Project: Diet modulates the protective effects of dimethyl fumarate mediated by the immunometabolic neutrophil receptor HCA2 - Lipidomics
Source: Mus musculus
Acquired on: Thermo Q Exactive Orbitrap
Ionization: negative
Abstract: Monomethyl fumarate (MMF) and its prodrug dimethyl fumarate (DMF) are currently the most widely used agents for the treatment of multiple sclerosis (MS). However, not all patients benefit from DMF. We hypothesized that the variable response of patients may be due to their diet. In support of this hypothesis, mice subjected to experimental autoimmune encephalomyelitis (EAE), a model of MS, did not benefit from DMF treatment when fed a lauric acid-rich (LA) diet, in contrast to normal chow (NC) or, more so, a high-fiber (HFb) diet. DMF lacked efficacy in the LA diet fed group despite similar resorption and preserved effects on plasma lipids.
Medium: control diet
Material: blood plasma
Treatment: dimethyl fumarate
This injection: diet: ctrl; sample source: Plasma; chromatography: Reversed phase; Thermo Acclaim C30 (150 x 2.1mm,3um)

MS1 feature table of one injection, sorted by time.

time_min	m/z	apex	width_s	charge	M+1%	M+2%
13.88	932.709	8.7e4	8	-	-	-
13.88	1618.888	8.3e4	14	1	83	-
13.88	1470.091	8.1e4	12	-	-	-
13.88	1028.900	7.8e4	12	2	81	-
13.88	970.619	7.5e4	14	1	50	-
13.88	962.719	7.4e4	12	1	75	-
13.88	1594.836	6.4e4	14	1	82	70
13.88	1707.356	6.1e4	10	-	-	-
13.88	1553.862	6.0e4	10	-	-	-
13.88	1258.761	5.8e4	10	2	102	-
13.88	1578.884	5.8e4	10	-	-	-
13.88	1686.876	5.7e4	16	1	103	-
13.88	797.656	5.5e4	16	1	44	-
13.88	1265.606	5.2e4	20	-	-	-
13.88	1292.252	5.1e4	10	2	115	-
13.88	1455.555	5.1e4	21	-	-	-
13.88	762.568	4.9e4	16	-	-	-
13.88	367.225	4.8e4	12	-	-	-
13.88	1646.872	4.3e4	10	-	-	-
13.88	367.476	4.2e4	12	-	-	-
13.88	1526.851	4.0e4	12	1	96	86
13.88	995.909	3.9e4	12	-	-	-
13.88	1754.855	3.5e4	9	1	82	-
13.92	857.679	4.7e5	20	1	45	14
13.92	734.501	1.4e5	90	-	-	-
13.92	995.407	7.4e4	14	-	-	-
13.92	1024.660	6.1e4	14	1	74	-
13.92	1076.710	5.2e4	13	-	-	-
13.92	921.905	4.0e4	9	-	-	-
13.92	1092.648	3.8e4	9	-	-	-
13.92	1333.595	3.5e4	22	-	-	-
13.95	1452.900	1.5e5	13	1	80	38
13.95	1219.810	8.2e4	10	1	78	-
13.95	1173.805	4.1e4	10	-	-	-
13.95	624.560	3.9e4	8	-	-	-
13.95	578.554	3.8e4	8	-	-	-
13.95	1106.586	3.7e4	11	-	-	-
13.98	1050.531	7.7e4	19	1	62	-
13.98	790.544	7.0e4	11	1	48	-
13.98	1186.507	4.5e4	9	1	60	-
